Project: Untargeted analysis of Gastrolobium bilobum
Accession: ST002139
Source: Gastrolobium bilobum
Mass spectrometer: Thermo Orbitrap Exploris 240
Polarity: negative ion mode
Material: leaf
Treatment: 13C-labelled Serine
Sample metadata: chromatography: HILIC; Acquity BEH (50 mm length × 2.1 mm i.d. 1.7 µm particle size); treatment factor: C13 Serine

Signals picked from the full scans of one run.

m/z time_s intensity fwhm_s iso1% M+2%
503.0787 109 7.4e4 2 - -
210.9692 109 6.4e4 5 - -
376.1250 109 6.0e4 1 - -
176.9493 109 6.0e4 2 - -
513.0339 109 6.0e4 1 - -
571.0662 109 5.1e4 1 - -
210.9833 109 6.7e4 3 - -
273.8912 109 5.7e4 4 - -
144.9774 110 3.3e5 11 - -
220.9597 110 9.1e4 6 - -
223.9086 110 8.4e4 2 - -
200.9530 110 5.6e4 8 - -
129.0193 110 1.8e5 1 - -
208.9859 110 6.4e4 4 - -
497.0705 110 6.1e4 1 - -
183.0493 110 6.0e4 1 - -
481.0964 110 4.0e5 1 23 -
182.0459 110 2.3e5 1 - -
160.0074 110 1.5e5 1 - -
174.0170 110 9.3e4 1 - -
549.0839 110 8.3e4 1 - -
227.0532 110 7.1e4 3 - -
233.9363 110 5.3e4 3 - -
226.9964 110 1.2e5 3 - -
188.0564 110 1.0e5 2 - -
155.0098 110 2.8e5 1 - -
367.0640 110 1.5e5 2 - -
174.9539 110 1.1e5 5 - -
173.0091 110 8.1e4 3 - -
174.0772 110 7.2e4 2 - -
299.0774 110 3.6e5 1 15 -
335.0541 110 2.5e5 2 20 32
191.0197 110 1.1e5 3 - -
268.1037 110 7.3e4 1 - -
367.0763 110 7.1e4 1 - -
111.0200 110 6.5e4 1 - -
68.9957 110 2.1e5 4 - -
362.0730 110 1.2e5 2 - -
423.0913 110 1.2e5 1 - -
291.0567 110 1.1e5 1 - -
355.1036 111 4.7e5 1 17 -
303.0853 111 4.0e5 1 10 29
289.0597 111 2.7e5 1 - -
258.0751 111 8.8e4 1 - -
222.0985 111 8.8e4 1 - -
219.9629 111 7.7e4 4 - -
242.9998 111 7.0e4 7 - -
305.0124 111 6.2e4 4 - -
491.0786 111 5.7e4 1 - -
381.1015 111 2.6e5 1 - -
330.1043 111 2.1e5 1 - -
269.0879 111 1.0e5 1 - -
227.0598 111 7.1e4 6 - -
202.0741 111 7.1e4 4 - -
267.1087 111 5.8e4 1 - -
166.9937 111 5.2e4 2 - -
341.1090 111 1.8e5 1 - -
371.0983 111 8.5e4 1 - -
295.1033 111 8.1e4 1 - -
331.0803 111 7.8e4 1 - -
409.0965 111 7.6e4 1 - -
358.0991 111 6.1e4 1 - -
210.8841 111 5.7e4 4 - -
96.0203 111 5.1e4 4 - -
218.9634 111 5.8e5 9 - -
329.0880 111 5.2e5 1 25 -
325.0929 111 4.3e5 1 17 -
397.0755 111 1.7e5 1 - -
375.0935 111 3.5e5 1 25 -
393.0805 111 1.2e5 1 - -
224.8035 111 1.1e5 4 - -
365.0645 111 1.0e5 1 - -
286.9509 111 8.6e4 6 - -
384.8620 111 8.4e4 3 - -
245.9842 111 5.5e4 2 - -
138.8602 111 1.5e5 11 - -
91.0249 111 5.7e4 2 - -
465.0630 111 5.6e4 1 - -
173.9575 112 6.7e4 7 - -
172.9579 112 5.4e5 9 - -
197.9632 112 1.6e5 3 - -
232.7639 112 1.2e5 2 - -
174.9543 112 8.8e4 1 - -
177.9031 112 6.1e4 10 - -
230.7663 112 5.2e4 2 - -
383.0597 112 2.7e5 1 - -
146.9660 112 2.4e5 4 - -
155.8742 112 2.1e5 6 - -
400.0499 112 1.0e5 1 - -
478.8519 112 8.0e4 4 - -
174.9550 112 7.9e4 2 - -
451.0469 112 7.5e4 1 - -
316.8747 112 7.4e4 3 - -
234.7615 112 7.3e4 2 - -
327.1297 112 6.5e4 2 - -
392.8955 112 4.9e4 3 - -
146.9386 112 2.6e5 11 - -
400.9093 112 2.0e5 4 - -
322.8931 112 5.5e4 2 - -
326.9034 112 4.3e5 5 8 -
332.9219 112 2.6e5 5 - -
530.8654 112 9.3e4 1 - -
159.8694 112 5.1e4 3 - -
240.9288 112 5.0e4 3 - -
328.0453 112 1.4e5 1 - -
306.9192 112 1.1e5 4 - -
546.8397 112 5.2e4 3 - -
93.0079 113 5.3e5 4 - -
226.8012 113 8.9e4 3 - -
367.9066 113 8.3e4 4 - -
98.9719 113 2.6e5 11 - -
468.8967 113 1.6e5 3 - -
227.0565 113 6.3e4 1 - -
343.0457 113 7.2e4 2 - -
374.9067 113 7.1e4 3 - -
328.9040 113 5.9e4 4 - -
293.0491 113 4.0e5 2 15 -
334.0756 113 1.7e5 1 - -
119.0348 113 1.3e5 1 - -
385.1143 113 5.9e4 1 - -
394.8908 113 4.9e5 5 12 -
472.8337 113 5.0e4 5 - -
242.9435 113 4.9e4 6 - -
256.9582 113 7.9e4 1 - -
109.0407 113 7.3e4 1 - -
157.0619 113 3.3e5 1 - -
68.9957 113 2.4e5 2 - -
254.9604 113 1.5e5 1 - -
310.9310 113 4.9e4 2 - -
217.0298 114 3.4e5 4 - -
182.9781 114 5.5e4 2 - -
242.0518 114 2.2e5 4 - -
98.9068 114 1.9e5 2 - -
462.8782 114 1.6e5 4 - -
123.9021 114 1.0e5 8 - -
142.8967 114 8.1e4 1 - -
100.9050 114 7.9e4 1 - -
190.8425 114 6.8e4 19 - -
292.9973 114 6.2e4 1 - -
203.0562 114 5.5e4 1 - -
258.9159 114 3.5e5 8 - -
191.0198 114 2.3e5 1 - -
57.9756 114 7.1e4 2 - -
227.0541 114 7.0e4 2 - -
88.0040 114 5.4e4 2 - -
371.9011 114 5.2e4 4 - -
362.9698 114 5.3e5 8 - -
161.0455 114 3.7e5 1 - -
191.0561 114 3.3e5 2 - -
68.9957 114 2.8e5 1 - -
212.9792 114 2.1e5 9 - -
143.0350 114 1.9e5 2 - -
367.0647 114 1.8e5 1 - -
71.0138 114 1.7e5 2 - -
87.0087 114 1.5e5 2 - -
226.0650 114 1.4e5 2 21 -
269.0879 114 9.7e4 2 - -
126.9050 114 8.1e4 6 - -
174.9560 114 7.9e4 2 - -
275.9945 114 6.9e4 1 - -
137.0245 114 6.8e4 1 - -
285.9085 114 6.7e4 9 - -
265.1194 114 6.3e4 1 - -
237.0254 114 5.4e4 2 - -
144.8944 114 5.1e4 2 - -
118.9926 114 4.8e5 8 - -
75.0087 114 2.0e5 29 - -
232.9321 114 1.9e5 2 - -
149.0456 114 1.1e5 2 - -
435.0521 114 9.8e4 1 - -
145.0507 114 8.8e4 1 - -
232.9246 114 7.9e4 8 - -
188.0566 114 7.5e4 1 - -
165.0405 114 6.6e4 1 - -
281.0620 114 6.0e4 1 - -
231.9393 114 4.9e4 2 - -
212.9892 114 4.9e4 2 - -
160.0615 114 5.5e5 1 - -
133.0506 114 3.3e5 1 - -
491.1407 114 3.2e5 1 27 -
129.9758 114 3.0e5 5 - -
131.0714 114 2.7e5 1 - -
299.9191 114 2.3e5 2 - -
344.9790 114 1.9e5 3 - -
258.0564 114 1.6e5 2 - -
129.0194 114 1.4e5 1 - -
375.0286 114 1.3e5 1 - -
245.0779 114 1.2e5 1 - -
131.0350 114 1.0e5 1 - -
307.0647 114 1.0e5 1 - -
307.0411 114 1.0e5 1 - -
194.9886 114 8.2e4 6 - -
144.9918 114 7.9e4 2 - -
201.0382 114 7.9e4 2 - -
227.0595 114 7.9e4 4 - -
117.0193 114 6.8e4 4 - -
189.8890 114 6.5e4 2 - -
184.9844 114 6.1e4 3 - -
262.9760 114 5.8e4 10 - -
278.9303 114 5.5e4 2 - -
248.0540 114 5.6e5 1 12 -
316.0415 114 4.2e5 1 18 -
201.1245 114 2.2e5 1 - -
318.9797 114 1.7e5 7 21 -
59.0138 114 1.5e5 1 - -
180.0667 114 1.3e5 1 - -
168.9894 114 1.2e5 3 - -
264.0281 114 1.1e5 1 - -
332.0153 114 9.1e4 1 - -
99.0088 114 8.5e4 2 - -
400.0031 114 8.1e4 1 - -
443.0158 114 7.9e4 1 - -
325.9969 114 7.0e4 1 - -
283.1035 114 6.5e4 1 - -
467.9905 114 6.0e4 1 - -
245.0434 114 6.0e4 1 - -
220.0827 115 5.1e5 2 13 -
222.0983 115 2.9e5 1 - -
268.1039 115 1.7e5 1 - -
384.0290 115 1.6e5 1 - -
452.0164 115 1.5e5 1 - -
313.1142 115 1.3e5 1 - -
190.8883 115 1.0e5 3 - -
520.0041 115 9.4e4 1 - -
157.0118 115 7.8e4 1 - -
188.8876 115 7.6e4 2 - -
184.8897 115 6.6e4 2 - -
228.0489 115 5.7e4 1 - -
363.9730 115 5.2e4 5 - -
244.9854 115 1.5e5 16 - -
187.8889 115 7.7e4 2 - -
84.9907 115 6.7e4 1 - -
195.0510 115 6.6e4 1 - -
146.0346 115 5.7e4 5 - -
230.9698 115 1.5e5 1 - -
219.0147 115 1.3e5 3 - -
93.0079 115 5.4e5 2 - -
690.8786 115 2.0e5 1 - -
536.8840 115 8.7e4 2 - -
698.8642 115 5.9e4 1 - -
289.9570 115 5.7e4 1 - -
732.8588 115 5.4e4 1 - -
588.8976 115 4.9e5 2 12 -
656.8850 115 2.7e5 2 - -
724.8722 115 2.2e5 1 - -
622.8914 115 1.1e5 1 - -
758.8653 115 9.4e4 1 - -
346.1257 115 6.9e4 1 - -
604.8713 115 5.8e4 2 - -
442.8942 115 5.6e4 6 - -
664.8714 115 5.1e4 1 - -
657.3875 115 4.9e4 1 - -
792.8611 115 8.0e4 1 - -
234.8323 116 9.3e4 8 - -
268.0938 116 5.9e4 2 - -
317.9514 116 1.2e5 3 - -
385.9388 116 1.0e5 3 42 -
318.9523 116 5.7e4 3 - -
444.9952 116 6.5e4 2 - -
196.0228 116 5.6e4 2 - -
50.3251 116 4.9e4 2 - -
131.0350 116 1.8e5 2 - -
521.9139 116 8.1e4 2 - -
172.0615 116 7.0e4 2 - -
293.1243 116 6.5e4 1 - -
119.0350 116 4.3e5 2 8 9
101.0244 116 2.5e5 2 - -
180.0594 116 2.3e5 2 - -
329.0880 116 1.5e5 2 - -
68.9957 116 1.1e5 3 - -
309.0205 116 9.0e4 2 - -
309.1128 116 8.9e4 2 - -
66.0098 116 8.8e4 1 - -
161.0456 117 3.3e5 2 - -
241.0330 117 1.5e5 2 - -
173.0095 117 1.2e5 2 - -
275.0385 117 1.1e5 1 - -
255.0722 117 1.1e5 2 - -
171.0299 117 9.2e4 2 - -
195.0332 117 7.2e4 1 - -
231.1350 117 6.0e4 2 - -
146.0459 117 5.9e4 1 - -
436.9490 117 5.7e4 2 - -
209.0666 117 5.1e5 2 11 -
343.1246 117 3.2e5 2 18 -
175.0248 117 1.8e5 1 - -
128.0353 117 1.3e5 1 - -
231.0475 117 7.9e4 1 - -
219.0510 117 6.8e4 2 - -
305.0181 117 5.1e4 1 - -
227.0773 117 4.3e5 2 11 -
173.0455 117 3.3e5 2 11 -
371.1197 117 1.7e5 2 17 -
299.0984 117 1.5e5 2 - -
59.0139 117 1.1e5 2 - -
377.0080 117 7.2e4 2 - -
512.9826 117 5.5e4 2 - -
212.0541 117 5.3e4 1 - -
297.1191 117 1.4e5 2 - -
187.1088 117 1.3e5 2 - -
143.0350 117 1.2e5 2 - -
325.1142 117 1.1e5 2 - -
71.0139 117 1.0e5 2 - -
740.4127 117 6.3e4 2 - -
243.0508 117 6.3e4 1 - -
300.9742 117 6.2e4 2 - -
145.9236 117 5.8e4 2 - -
368.9614 117 5.0e4 2 - -
144.0666 117 9.3e4 2 - -
97.0119 117 9.1e4 2 - -
232.9867 117 6.2e4 2 - -
145.0142 117 6.1e4 1 - -
323.0595 117 5.4e4 3 - -
229.0483 117 1.9e5 2 - -
307.0648 117 1.2e5 2 - -
217.1194 117 1.1e5 1 - -
292.9972 117 5.8e4 2 - -
144.9235 118 3.5e5 2 - -
100.9336 118 3.3e5 2 - -
129.9364 118 1.5e5 2 - -
215.0328 118 9.4e4 2 - -
227.0535 118 5.5e4 4 - -
101.9338 118 5.2e4 2 - -
173.9262 118 3.3e5 2 - -
68.0016 118 1.1e5 1 - -
230.9984 118 5.2e4 12 - -
329.1090 118 2.1e5 1 - -
462.8783 118 1.1e5 2 - -
306.9192 118 6.5e4 4 - -
397.0965 118 5.5e4 1 - -
194.9058 118 5.3e4 3 - -
136.8631 118 4.6e5 4 - -
411.1123 118 7.1e4 1 - -
227.0583 118 5.9e4 1 - -
226.8014 118 5.5e4 1 - -
503.8815 118 4.9e4 4 - -
89.0244 119 5.6e5 1 - -
155.8742 119 1.3e5 5 - -
98.9068 119 1.2e5 4 - -
138.8601 119 9.5e4 2 - -
530.8659 119 5.7e4 2 - -
100.9048 119 5.4e4 3 - -
394.8908 119 3.2e5 2 - -
374.9065 119 5.9e4 4 - -
116.9285 119 1.2e5 3 - -
157.8719 119 8.3e4 5 - -
278.0993 119 4.9e4 1 - -
387.1145 119 4.6e5 1 13 -
455.1019 119 9.6e4 1 - -
341.1093 119 6.7e4 1 - -
404.1047 119 6.2e4 1 - -
337.0777 119 1.6e5 1 - -
102.9568 119 6.5e4 5 - -
264.9345 119 6.5e4 4 - -
173.0064 119 1.6e5 3 - -
211.0823 119 1.1e5 1 - -
172.9579 119 9.0e4 1 - -
99.0088 119 8.6e4 2 - -
357.1040 119 5.1e4 3 - -
112.0153 119 5.0e4 5 - -
232.9313 119 4.9e5 1 16 -
187.9418 119 4.4e5 1 - -
163.0612 119 3.9e5 1 - -
129.9758 119 3.1e5 4 - -
229.9372 119 2.3e5 1 - -
217.0330 119 1.8e5 3 - -
274.9739 119 1.7e5 1 - -
189.9969 119 1.7e5 2 - -
130.0509 119 1.1e5 1 - -
198.0384 119 1.0e5 1 - -
108.0294 119 9.2e4 1 - -
247.0434 119 7.3e4 1 - -
258.9255 119 6.3e4 1 - -
195.0332 119 5.6e4 1 - -
240.9942 119 5.3e4 3 - -
118.0509 119 4.9e4 1 - -
144.0302 120 1.7e5 1 - -
217.1194 120 1.4e5 1 - -
68.9957 120 1.4e5 2 - -
233.9295 120 1.1e5 1 - -
212.0178 120 9.9e4 1 - -
218.9637 120 7.9e4 1 - -
261.9255 120 7.3e4 1 - -
188.9419 120 6.8e4 1 - -
237.0253 120 6.3e4 1 - -
189.0405 120 1.3e5 3 - -
142.9817 120 6.0e4 5 - -
226.9962 120 4.9e4 1 - -
367.9065 120 2.4e5 7 - -
190.9285 120 4.4e5 9 - -
182.9778 120 6.9e4 3 - -
384.8620 120 5.8e4 1 - -
326.9034 120 2.7e5 4 - -
307.0670 120 1.4e5 1 - -
180.8997 120 6.1e4 2 - -
100.9049 120 5.0e4 1 - -
89.0244 120 5.4e5 1 - -
258.9158 120 1.9e5 4 - -
197.9632 120 1.5e5 4 - -
224.8035 121 9.4e4 2 - -
